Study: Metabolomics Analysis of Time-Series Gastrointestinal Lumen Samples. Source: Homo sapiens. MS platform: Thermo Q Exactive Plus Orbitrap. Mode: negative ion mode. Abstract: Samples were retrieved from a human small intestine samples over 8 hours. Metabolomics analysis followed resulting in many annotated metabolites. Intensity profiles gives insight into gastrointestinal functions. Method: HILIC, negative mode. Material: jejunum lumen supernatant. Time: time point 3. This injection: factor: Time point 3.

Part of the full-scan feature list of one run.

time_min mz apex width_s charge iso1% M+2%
5.02 116.927 2.1e5 4 - - -
5.02 301.626 2.1e5 2 2 35 -
5.03 61.987 1.6e5 2 - - -
5.03 140.984 1.0e5 4 - - -
5.03 323.621 4.4e5 2 2 32 -
5.03 115.019 2.9e5 1 - - -
5.04 555.298 1.9e5 3 1 38 -
5.04 112.984 3.1e5 2 - - -
5.04 167.835 1.8e5 6 - - -
5.05 116.927 2.0e5 1 - - -
5.05 169.832 2.0e5 6 - - -
5.05 162.837 1.1e5 6 - - -
5.05 531.298 2.2e5 5 1 36 -
5.05 87.007 7.8e4 1 - - -
5.05 478.315 7.5e4 3 1 28 -
5.06 115.919 3.1e5 6 - - -
5.06 65.013 2.6e5 9 - - -
5.06 116.927 2.3e5 2 - - -
5.06 160.840 1.0e5 6 - - -
5.07 294.618 3.8e5 2 2 30 -
5.07 359.124 3.7e5 3 1 19 -
5.07 268.638 1.8e5 3 2 34 -
5.07 538.283 1.5e5 4 1 34 -
5.07 171.830 1.0e5 6 - - -
5.07 590.245 9.4e4 2 1 38 -
5.07 115.019 3.7e5 4 - - -
5.07 197.807 1.6e5 5 - - -
5.07 195.809 1.2e5 5 - - -
5.08 301.626 2.0e5 2 2 30 -
5.09 116.927 2.5e5 2 - - -
5.09 61.987 2.1e5 6 - - -
5.09 114.023 1.1e5 9 - - -
5.09 692.374 7.7e4 3 1 28 -
5.09 112.050 3.3e5 1 - - -
5.09 333.093 2.3e5 3 1 15 -
5.09 306.057 1.7e5 3 1 10 -
5.10 536.267 1.5e5 3 - - -
5.10 140.984 8.9e4 5 - - -
5.11 323.621 4.3e5 2 2 32 -
5.11 555.298 1.8e5 2 1 33 5
5.12 208.060 6.2e5 5 1 12 -
5.12 116.927 2.6e5 1 - - -
5.12 267.630 1.0e5 3 2 32 -
5.12 112.984 3.3e5 3 - - -
5.12 224.055 7.7e4 5 - - -
5.12 115.019 3.5e5 1 - - -
5.12 510.753 1.4e5 2 1 14 -
5.12 479.300 7.9e4 6 1 28 -
5.13 255.619 1.1e5 3 2 33 -
5.15 115.019 3.7e5 2 - - -
5.15 224.061 1.4e5 2 2 19 -
5.16 132.866 6.0e5 3 - - -
5.16 61.987 1.9e5 2 - - -
5.17 140.984 8.6e4 1 - - -
5.17 65.013 1.9e5 1 - - -
5.17 504.332 1.8e5 4 - - -
5.17 90.026 1.3e5 17 - - -
5.18 253.063 7.9e4 3 2 30 -
5.18 112.984 3.3e5 2 - - -
5.18 61.987 2.0e5 1 - - -
5.18 114.023 1.1e5 8 - - -
5.19 116.024 9.7e4 8 - - -
5.20 446.290 4.1e5 6 1 32 -
5.20 65.013 1.8e5 2 - - -
5.20 116.927 2.7e5 2 - - -
5.20 140.984 8.5e4 2 - - -
5.20 112.984 3.3e5 1 - - -
5.20 115.919 2.8e5 5 - - -
5.20 324.123 1.1e5 2 - - -
5.21 199.804 1.4e5 4 - - -
5.21 197.807 3.1e5 4 - - -
5.21 195.809 2.5e5 4 - - -
5.21 100.932 6.1e5 2 - - -
5.21 162.837 3.0e5 6 - - -
5.23 377.134 2.3e5 3 1 18 -
5.23 494.257 9.1e4 3 1 34 -
5.23 140.984 9.0e4 3 - - -
5.23 426.215 4.2e5 2 1 22 32
5.23 453.234 8.9e4 2 1 30 -
5.23 639.409 8.3e4 4 - - -
5.24 61.987 2.2e5 4 - - -
5.25 115.019 4.1e5 8 - - -
5.26 116.927 2.8e5 4 - - -
5.26 171.945 1.7e5 17 - - -
5.26 100.932 5.1e5 2 - - -
5.26 115.919 2.5e5 4 - - -
5.26 140.984 8.4e4 2 - - -
5.26 524.267 2.7e5 2 1 34 7
5.26 65.013 1.6e5 2 - - -
5.26 146.937 1.5e5 31 - - -
5.27 160.934 1.1e5 25 - - -
5.27 61.987 2.2e5 1 - - -
5.28 232.058 7.7e4 4 2 29 -
5.28 224.061 5.0e5 4 2 23 -
5.30 169.832 3.1e5 5 - - -
5.30 75.007 1.7e5 2 - - -
5.31 515.266 1.8e5 3 1 21 -
5.31 162.837 4.9e5 3 1 4 34
5.31 512.768 4.3e5 2 1 13 -
5.31 254.622 2.5e5 3 2 32 -
5.31 128.066 1.7e5 3 - - -
5.31 315.126 1.3e5 4 2 38 -
5.31 256.627 1.1e5 2 2 23 -
5.31 511.760 1.1e5 2 - - -
5.31 128.070 8.1e4 3 - - -
5.32 100.932 4.8e5 2 - - -
5.32 75.007 2.4e5 1 - - -
5.32 103.002 1.4e5 3 - - -
5.32 160.840 5.3e5 4 - - -
5.33 167.835 2.8e5 5 - - -
5.33 257.818 2.1e5 4 - - -
5.33 171.830 1.7e5 5 - - -
5.33 534.249 1.6e5 4 1 30 -
5.33 259.815 8.9e4 4 - - -
5.33 197.806 5.7e5 2 - - -
5.33 195.809 4.4e5 5 1 2 -
5.33 199.804 2.8e5 2 - - -
5.33 75.007 2.8e5 2 - - -
5.33 116.927 2.1e5 2 - - -
5.34 241.118 2.3e5 4 1 13 -
5.34 103.002 1.9e5 3 - - -
5.34 561.377 8.6e4 3 1 44 -
5.34 390.238 2.6e5 3 1 22 -
5.35 426.215 1.0e5 2 1 20 24
5.36 203.159 3.4e5 3 1 7 -
5.36 331.175 9.9e4 3 1 16 -
5.38 462.285 3.3e5 3 1 30 -
5.38 115.919 2.5e5 11 - - -
5.38 87.007 1.3e5 4 - - -
5.38 140.984 8.5e4 3 - - -
5.38 112.984 3.7e5 9 1 3 -
5.38 116.927 2.5e5 3 - - -
5.38 90.026 1.2e5 13 - - -
5.39 449.253 3.6e5 3 1 26 5
5.39 65.013 2.0e5 8 - - -
5.40 506.310 1.3e5 3 1 33 -
5.40 225.068 2.3e5 3 2 21 -
5.42 61.987 2.3e5 5 - - -
5.42 116.927 3.1e5 4 - - -
5.42 65.013 2.2e5 2 - - -
5.43 140.984 9.5e4 3 - - -
5.43 164.835 8.4e4 7 - - -
5.43 516.292 7.9e4 8 1 37 -
5.43 612.329 7.4e4 2 1 31 -
5.43 134.864 5.9e5 21 - - -
5.43 195.086 5.5e5 4 1 7 -
5.43 115.019 3.3e5 6 - - -
5.43 136.861 2.2e5 22 - - -
5.43 231.063 1.9e5 4 1 11 34
5.43 171.945 1.9e5 9 - - -
5.43 87.007 1.4e5 6 - - -
5.43 241.092 8.9e4 4 - - -
5.44 75.007 8.1e4 4 - - -
5.44 84.007 7.5e4 9 - - -
5.45 588.329 4.9e5 3 1 30 -
5.45 232.058 1.3e5 3 2 20 -
5.45 116.024 1.1e5 21 - - -
5.45 590.345 8.8e4 3 - - -
5.45 568.360 2.9e5 3 1 32 6
5.45 165.018 8.6e4 10 - - -
5.46 65.013 1.7e5 1 - - -
5.46 190.927 1.6e5 30 - - -
5.46 100.932 4.1e5 3 - - -
5.46 509.310 9.8e4 8 1 36 -
5.46 300.637 3.8e5 2 2 36 -
5.46 61.987 2.1e5 2 - - -
5.46 510.288 8.9e4 3 - - -
5.46 140.984 8.7e4 3 - - -
5.46 229.951 7.7e4 9 - - -
5.47 65.013 2.0e5 1 - - -
5.47 165.075 2.4e5 2 1 7 -
5.47 201.052 1.4e5 2 1 9 30
5.47 211.081 8.7e4 2 - - -
5.48 197.807 2.7e5 1 - - -
5.48 195.809 2.1e5 1 - - -
5.48 199.804 1.4e5 1 - - -
5.49 169.832 2.4e5 2 - - -
5.49 167.835 2.1e5 2 - - -
5.49 255.821 1.2e5 1 - - -
5.49 171.830 1.2e5 2 - - -
5.49 257.818 1.1e5 1 - - -
5.49 554.344 1.1e5 2 1 36 -
5.49 566.275 9.0e4 7 1 31 -
5.51 555.316 8.0e4 2 - - -
5.51 60.037 7.5e4 2 - - -
5.52 304.207 1.3e5 3 - - -
5.53 124.825 4.2e5 3 - - -
5.53 480.277 2.2e5 3 - - -
5.53 246.074 1.6e5 2 - - -
5.53 125.073 1.5e5 3 - - -
5.53 125.071 1.4e5 3 - - -
5.53 598.213 1.2e5 4 - - -
5.53 100.932 5.0e5 4 - - -
5.53 495.232 1.5e5 3 - - -
5.54 499.504 1.9e5 4 - - -
5.55 612.330 2.2e5 2 1 21 -
5.55 593.332 1.6e5 4 - - -
5.55 464.300 4.8e5 3 1 30 -
5.55 538.313 2.0e5 2 1 18 -
5.55 591.317 1.4e5 3 - - -
5.55 286.621 1.2e5 2 2 22 -
5.55 65.370 1.0e5 2 - - -
5.56 590.345 5.4e5 2 1 29 15
5.56 65.013 2.6e5 13 - - -
5.57 100.932 3.5e5 3 - - -
5.57 62.927 2.9e5 2 - - -
5.57 187.940 2.3e5 4 - - -
5.57 141.586 9.7e4 2 - - -
5.57 62.928 9.7e4 2 - - -
5.57 232.930 9.2e4 3 1 13 -
5.57 63.039 7.5e4 2 - - -
5.58 132.866 5.5e5 2 - - -
5.58 554.314 2.6e5 3 1 33 32
5.59 294.626 7.9e4 2 2 61 -
5.59 62.703 3.6e5 3 - - -
5.60 512.298 1.1e5 2 1 28 -
5.60 60.037 4.2e5 1 - - -
5.60 62.704 4.0e5 1 - - -
5.60 504.307 1.3e5 2 1 23 -
5.60 141.082 1.2e5 2 - - -
5.60 62.815 1.1e5 2 - - -
5.60 552.329 8.8e4 2 1 33 -
5.62 463.234 5.5e5 3 1 28 -
5.62 562.313 4.5e5 3 1 34 -
5.62 480.308 3.8e5 3 1 27 -
5.62 135.082 3.1e5 3 - - -
5.62 60.038 2.9e5 2 - - -
5.62 60.148 2.7e5 2 - - -
5.62 135.085 1.5e5 3 - - -
5.62 530.300 1.5e5 3 1 23 29
5.62 135.333 8.5e4 2 - - -
5.63 292.621 5.0e5 2 2 32 -
5.63 286.621 3.9e5 2 2 36 -
5.63 484.272 1.9e5 3 1 38 -
5.63 356.254 1.1e5 3 1 22 -
5.63 540.559 1.1e5 3 - - -
5.64 464.300 3.7e5 3 1 27 -
5.64 496.272 3.1e5 5 1 36 -
5.64 559.328 2.6e5 2 1 22 -
5.64 435.332 1.8e5 2 1 23 -
5.64 527.279 8.9e4 2 2 43 -
5.65 526.313 5.2e5 2 1 27 5
5.65 100.932 3.8e5 4 - - -
5.65 61.926 2.2e5 2 - - -
5.65 139.082 2.2e5 2 - - -
5.65 139.086 1.0e5 2 - - -
5.65 556.569 8.8e4 3 - - -
5.65 437.266 8.5e4 3 - - -
5.66 61.815 6.1e5 3 - - -
5.66 560.234 2.9e5 3 1 33 -
5.66 112.984 2.2e5 8 - - -
5.66 140.984 7.6e4 8 - - -
5.66 116.927 1.9e5 3 - - -
5.66 69.903 1.3e5 2 - - -
5.67 162.837 2.0e5 1 - - -
5.67 197.806 1.3e5 2 - - -
5.67 169.832 1.3e5 2 - - -
5.67 167.835 1.2e5 2 - - -
5.67 324.022 8.8e4 3 - - -
5.67 255.821 7.9e4 1 - - -
5.67 374.210 1.5e5 3 1 17 -
5.67 441.306 1.3e5 2 1 26 -
5.67 195.809 1.1e5 2 - - -
5.67 435.250 1.0e5 3 1 25 -
5.67 553.301 8.2e4 2 - - -
5.69 116.927 3.1e5 2 - - -
5.69 100.932 3.6e5 3 - - -
5.69 115.019 1.7e5 3 - - -
5.69 171.945 1.3e5 30 - - -
5.69 278.605 1.2e5 4 2 28 -
5.70 252.571 1.5e5 2 2 31 -
5.70 524.267 8.6e4 2 1 29 -
5.71 116.927 3.2e5 2 - - -
5.71 313.131 1.7e5 2 1 16 32
5.71 391.113 1.1e5 3 1 20 -
5.71 480.308 1.0e5 2 1 49 12
5.71 436.282 1.4e5 2 1 24 -
5.71 447.258 9.7e4 2 1 24 -
5.71 90.026 8.6e4 11 - - -
5.72 409.235 2.2e5 3 1 19 -
5.73 245.564 7.7e4 2 2 21 -
5.73 115.919 1.8e5 16 - - -
5.73 65.013 1.6e5 3 - - -
5.73 129.018 9.4e4 2 - - -
5.73 61.591 1.1e5 2 - - -
5.75 151.025 3.7e5 1 1 7 -
5.75 194.044 1.0e5 3 - - -
5.75 65.013 1.6e5 1 - - -
5.76 151.025 4.5e5 2 1 5 -
5.76 162.838 4.4e5 4 - - -
5.76 115.019 1.6e5 2 - - -
5.76 140.984 1.0e5 6 - - -
5.77 512.267 4.1e5 2 1 26 -
5.77 116.927 3.6e5 5 - - -
5.77 61.987 2.7e5 7 - - -
5.77 452.277 2.1e5 2 1 23 -
5.77 464.276 1.5e5 2 1 29 -
5.77 129.018 1.5e5 4 1 7 -
5.77 84.007 9.5e4 10 - - -
5.77 572.325 9.3e4 2 1 37 -
5.78 208.060 7.5e4 7 1 20 -
5.78 313.131 2.8e5 2 1 19 31
5.78 591.352 8.9e4 2 1 35 -
5.79 464.300 3.4e5 3 1 27 5
5.79 221.902 8.8e4 16 - - -
5.80 620.303 4.0e5 2 1 29 9
5.80 197.807 3.2e5 2 - - -
5.80 255.821 3.1e5 2 - - -
5.80 257.818 3.0e5 2 - - -
5.80 482.292 2.6e5 2 1 33 -
5.80 584.232 2.6e5 3 1 29 10
5.80 195.809 2.4e5 2 - - -
5.80 164.835 2.4e5 7 - - -
5.80 307.626 1.9e5 2 2 29 -
5.80 301.626 1.6e5 2 2 25 -
5.80 199.804 1.6e5 2 - - -
5.80 169.832 1.4e5 2 - - -
5.80 560.234 1.4e5 2 1 38 -
5.80 70.155 1.3e5 2 - - -
5.80 167.835 1.3e5 2 - - -
5.80 500.276 1.3e5 2 1 35 -
5.80 607.310 1.1e5 2 1 44 -
5.80 259.815 1.0e5 2 - - -
5.80 62.472 1.0e5 2 - - -
5.80 116.024 9.8e4 34 - - -
5.80 606.288 8.7e4 2 - - -
5.81 100.932 3.6e5 7 - - -
5.81 625.370 8.6e4 3 1 33 -
5.81 213.878 7.4e4 9 - - -
5.81 157.035 6.1e5 3 1 5 -
5.81 65.013 1.5e5 3 - - -
5.81 547.180 9.8e4 2 1 30 -
5.81 527.212 9.5e4 3 1 34 -
5.83 449.252 4.1e5 2 1 21 32
5.83 478.292 3.2e5 2 1 29 -
5.83 140.984 1.1e5 4 - - -
5.83 473.275 1.4e5 3 1 24 -
5.83 115.019 1.3e5 5 - - -
5.84 663.373 8.0e4 3 1 35 -
5.85 87.007 8.7e4 6 - - -
5.85 526.302 2.1e5 3 1 32 6
5.85 657.330 9.3e4 2 1 34 -
5.86 509.310 1.1e5 4 1 31 -
5.86 476.275 8.8e4 3 1 31 -
5.87 115.019 1.5e5 14 - - -
5.87 514.283 5.1e5 3 1 28 -
5.87 626.297 4.9e5 2 1 39 9
5.87 355.166 3.0e5 2 2 35 -
5.87 662.274 1.8e5 2 1 43 39
5.87 300.618 9.3e4 2 2 49 -
5.88 367.102 1.2e5 23 1 20 -
5.88 572.325 4.4e5 3 1 32 5
5.88 136.861 2.2e5 36 - - -
5.88 278.605 1.5e5 2 2 37 -
5.88 140.984 1.2e5 4 - - -
5.89 116.927 3.5e5 4 - - -
5.89 84.007 1.1e5 1 - - -
5.90 87.007 9.3e4 4 - - -
5.90 65.013 1.5e5 1 - - -
5.90 311.139 1.3e5 3 1 23 -
5.90 440.218 5.1e5 2 1 24 4
5.90 266.605 3.7e5 2 2 30 -
5.90 542.314 2.0e5 3 1 31 -
5.91 116.927 3.5e5 1 - - -
5.91 558.328 1.7e5 3 1 32 7
5.91 194.044 1.5e5 4 1 11 -
5.92 405.234 1.4e5 3 1 22 -
5.92 140.984 1.1e5 2 - - -
5.93 100.932 3.0e5 7 - - -
5.93 308.634 2.2e5 2 2 33 -
5.93 146.937 1.7e5 36 - - -
5.93 335.151 8.3e4 3 - - -
5.93 460.269 7.4e4 3 1 46 -
5.93 65.013 1.9e5 3 - - -
5.93 465.248 8.8e4 2 1 26 -
5.94 253.092 1.5e5 3 1 12 -
5.94 439.291 1.4e5 3 1 27 -
5.94 87.007 9.4e4 2 - - -
5.94 61.987 3.3e5 18 - - -
5.94 84.007 1.4e5 3 - - -
5.94 163.060 8.2e4 3 - - -
5.95 134.864 5.6e5 36 - - -
5.95 112.984 4.2e5 14 - - -
5.95 478.316 1.0e5 3 1 34 -
5.95 447.206 9.3e4 2 1 17 -
5.95 116.927 3.8e5 3 - - -
5.95 190.927 1.8e5 36 - - -
5.96 325.030 9.3e4 2 2 36 -
5.96 140.984 1.1e5 3 - - -
5.96 87.007 9.4e4 10 - - -
5.98 689.423 8.0e4 2 1 39 -
5.98 553.228 1.6e5 2 1 29 7
5.98 350.150 1.0e5 3 1 21 -
5.99 336.158 4.4e5 2 2 39 -
5.99 97.003 1.1e5 2 - - -
5.99 551.321 2.7e5 2 1 31 7
5.99 140.009 2.6e5 10 - - -
6.00 115.919 1.3e5 3 - - -
6.02 142.024 5.6e5 10 - - -
6.02 97.003 1.1e5 8 - - -
